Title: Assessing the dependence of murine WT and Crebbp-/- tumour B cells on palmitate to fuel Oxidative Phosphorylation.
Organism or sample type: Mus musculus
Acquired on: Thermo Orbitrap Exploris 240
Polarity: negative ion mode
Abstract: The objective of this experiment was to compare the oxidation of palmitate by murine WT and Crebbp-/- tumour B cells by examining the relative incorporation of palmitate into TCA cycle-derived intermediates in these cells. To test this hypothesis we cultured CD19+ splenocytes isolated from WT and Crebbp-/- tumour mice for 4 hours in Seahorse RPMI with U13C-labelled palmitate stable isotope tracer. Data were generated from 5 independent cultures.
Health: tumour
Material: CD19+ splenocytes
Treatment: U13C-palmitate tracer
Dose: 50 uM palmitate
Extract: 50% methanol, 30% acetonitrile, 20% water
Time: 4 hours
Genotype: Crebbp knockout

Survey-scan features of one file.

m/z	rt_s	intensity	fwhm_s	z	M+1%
333.898	916	8.1e4	5	-	-
266.929	917	1.4e5	21	-	-
878.208	917	1.2e5	5	-	-
730.784	917	1.2e5	7	-	-
140.025	917	9.3e4	10	-	-
135.045	917	8.8e4	16	-	-
200.119	917	8.5e4	45	-	-
116.035	917	8.2e4	27	-	-
436.844	917	7.3e4	6	-	-
370.872	917	7.0e4	6	-	-
306.922	917	6.9e4	7	-	-
897.703	918	2.1e5	5	-	-
852.719	918	2.0e5	6	-	-
754.751	918	9.4e4	10	-	-
168.057	918	6.6e4	47	-	-
98.025	919	4.9e5	84	-	-
86.043	919	6.9e4	252	-	-
434.843	919	6.4e4	8	-	-
661.449	920	1.0e5	4	-	-
283.032	920	5.0e4	20	-	-
878.707	921	7.8e4	9	-	-
118.041	921	5.4e4	256	-	-
118.952	921	5.2e4	7	-	-
76.040	921	3.7e4	244	-	-
217.066	922	4.4e4	32	-	-
116.929	923	4.3e5	6	-	-
759.407	923	1.2e5	6	-	-
794.729	923	1.1e5	5	-	-
865.371	923	9.0e4	6	-	-
808.059	923	8.2e4	6	-	-
737.417	923	6.4e4	5	-	-
224.028	923	4.6e4	20	-	-
282.995	923	3.7e4	6	-	-
726.748	924	2.6e5	7	-	-
688.764	924	1.5e5	6	-	-
662.774	924	1.5e5	6	-	-
832.713	924	1.3e5	6	-	-
799.725	924	1.1e5	7	-	-
724.086	924	1.0e5	6	-	-
768.739	924	9.9e4	6	-	-
822.722	924	9.2e4	5	-	-
156.943	924	8.3e4	13	-	-
830.050	924	8.2e4	5	-	-
621.285	924	7.1e4	4	2	69
730.098	924	6.9e4	5	-	-
757.749	924	6.7e4	4	-	-
843.381	924	6.3e4	5	-	-
376.866	924	4.8e4	7	-	-
702.096	924	4.4e4	6	-	-
620.784	925	3.9e5	6	1	13
673.766	925	3.3e5	7	1	25
567.801	925	2.5e5	6	-	-
693.761	925	2.3e5	6	1	29
640.779	925	2.1e5	7	1	26
746.743	925	2.0e5	5	-	-
779.730	925	1.9e5	6	-	-
587.797	925	1.8e5	7	-	-
609.792	925	1.0e5	7	-	-
715.756	925	8.6e4	4	-	-
821.721	925	8.2e4	6	-	-
674.268	925	7.3e4	7	2	114
787.400	925	4.1e4	5	-	-
375.869	925	6.7e5	6	-	-
355.873	925	6.5e5	6	-	-
628.770	925	5.5e5	6	1	11
840.699	925	4.5e5	5	-	-
734.735	925	3.2e5	6	-	-
681.753	925	2.3e5	5	-	-
648.766	925	1.4e5	5	-	-
701.747	925	1.4e5	4	-	-
461.837	925	1.3e5	6	-	-
787.717	925	1.2e5	4	-	-
754.730	925	1.0e5	4	-	-
409.356	925	9.1e4	6	2	58
670.761	925	8.7e4	4	-	-
342.883	925	7.5e4	7	-	-
302.891	925	7.0e4	7	-	-
712.753	925	6.8e4	4	-	-
356.374	925	6.6e4	6	-	-
376.371	925	6.1e4	4	-	-
456.834	926	5.0e5	7	-	-
522.806	926	4.5e5	7	-	-
194.906	926	2.7e5	4	-	-
562.799	926	2.5e5	7	-	-
856.673	926	2.1e5	5	-	-
575.788	926	1.3e5	4	-	-
469.824	926	1.2e5	5	-	-
500.824	926	1.2e5	7	-	-
595.784	926	1.2e5	5	-	-
689.739	926	1.1e5	5	-	-
668.763	926	7.2e4	5	-	-
363.860	927	3.8e5	6	-	-
383.856	927	2.7e5	5	-	-
636.757	927	1.8e5	5	-	-
750.709	927	1.7e5	4	-	-
477.811	927	1.2e5	5	-	-
591.762	927	9.4e4	4	-	-
284.898	927	7.7e4	7	-	-
697.726	927	7.6e4	4	-	-
686.734	927	6.3e4	4	-	-
352.868	927	5.9e4	6	-	-
684.737	927	5.4e4	4	-	-
364.858	927	5.2e4	4	-	-
424.829	928	3.8e5	5	1	22
538.780	928	3.5e5	6	-	-
472.808	928	3.4e5	7	-	-
644.744	928	2.9e5	5	-	-
371.847	928	2.5e5	5	-	-
660.718	928	2.1e5	5	-	-
578.773	928	1.9e5	5	-	-
766.683	928	1.7e5	5	-	-
516.798	928	1.6e5	5	-	-
872.647	928	1.5e5	5	-	-
391.843	928	1.3e5	5	-	-
888.621	928	1.1e5	4	-	-
485.798	928	9.9e4	4	-	-
493.785	928	8.6e4	4	-	-
638.737	928	7.4e4	4	-	-
474.807	928	6.2e4	4	-	-
425.331	928	4.5e4	4	-	-
379.834	929	1.4e5	5	-	-
594.747	929	1.3e5	6	-	-
328.850	929	1.3e5	8	-	-
782.657	929	1.1e5	5	-	-
607.736	929	8.6e4	4	-	-
368.842	929	8.5e4	8	-	-
399.830	929	6.9e4	4	-	-
615.723	929	6.2e4	4	-	-
410.834	929	5.8e4	6	-	-
556.752	929	5.7e4	4	-	-
288.896	929	5.7e4	8	-	-
710.700	929	4.4e4	7	-	-
448.790	930	7.3e5	7	1	10
366.844	930	7.0e5	7	-	-
488.782	930	2.8e5	6	-	-
554.754	930	2.7e5	6	-	-
532.772	930	1.7e5	6	-	-
440.803	930	1.7e5	5	1	45
676.692	930	1.6e5	6	-	-
798.630	930	1.4e5	4	-	-
610.721	930	9.7e4	5	-	-
654.710	930	9.3e4	6	-	-
501.772	930	7.0e4	4	-	-
509.759	930	7.0e4	4	-	-
180.932	930	6.4e4	12	-	-
490.781	930	5.0e4	6	-	-
726.676	930	5.0e4	15	-	-
344.862	930	3.6e4	6	-	-
382.818	931	5.5e5	8	-	-
570.728	931	2.3e5	6	-	-
504.757	931	1.9e5	7	-	-
692.666	931	1.2e5	6	-	-
456.777	931	1.1e5	6	-	-
387.821	931	1.1e5	6	-	-
814.605	931	1.0e5	5	-	-
626.695	931	7.5e4	6	-	-
184.929	931	7.4e4	14	-	-
632.729	931	6.4e4	6	-	-
457.776	931	6.3e4	5	-	-
110.072	931	5.7e4	253	-	-
792.623	931	5.4e4	7	-	-
550.744	931	4.5e4	5	-	-
776.650	931	4.2e4	5	-	-
816.604	931	3.9e4	5	-	-
548.746	932	2.1e5	6	-	-
586.702	932	2.0e5	8	-	-
304.870	932	1.2e5	10	-	-
384.816	932	1.1e5	8	-	-
426.808	932	1.1e5	9	-	-
830.579	932	1.0e5	6	-	-
670.685	932	9.2e4	6	-	-
572.726	932	5.7e4	6	-	-
526.764	932	5.6e4	7	-	-
506.754	932	5.5e4	6	-	-
517.746	932	5.4e4	4	-	-
770.640	932	4.8e4	4	-	-
710.638	932	4.5e4	10	-	-
642.669	932	4.2e4	17	-	-
694.664	932	4.0e4	5	-	-
464.764	933	5.6e5	19	1	9
200.942	933	3.3e5	15	-	-
520.731	933	1.3e5	18	-	-
140.940	933	1.2e5	16	-	-
404.826	933	9.1e4	18	-	-
708.640	933	9.0e4	6	-	-
686.659	933	8.1e4	6	-	-
846.553	933	7.9e4	14	-	-
648.703	933	7.3e4	8	-	-
626.721	933	6.5e4	16	-	-
588.700	933	6.4e4	12	-	-
154.041	933	6.2e4	71	-	-
444.780	933	5.3e4	17	-	-
748.658	933	3.9e4	13	-	-
398.792	934	4.6e5	18	-	-
194.908	934	2.8e5	10	-	-
156.952	934	2.6e5	15	-	-
564.720	934	1.9e5	17	-	-
442.782	934	1.6e5	17	-	-
724.614	934	6.0e4	16	-	-
472.751	934	5.5e4	11	-	-
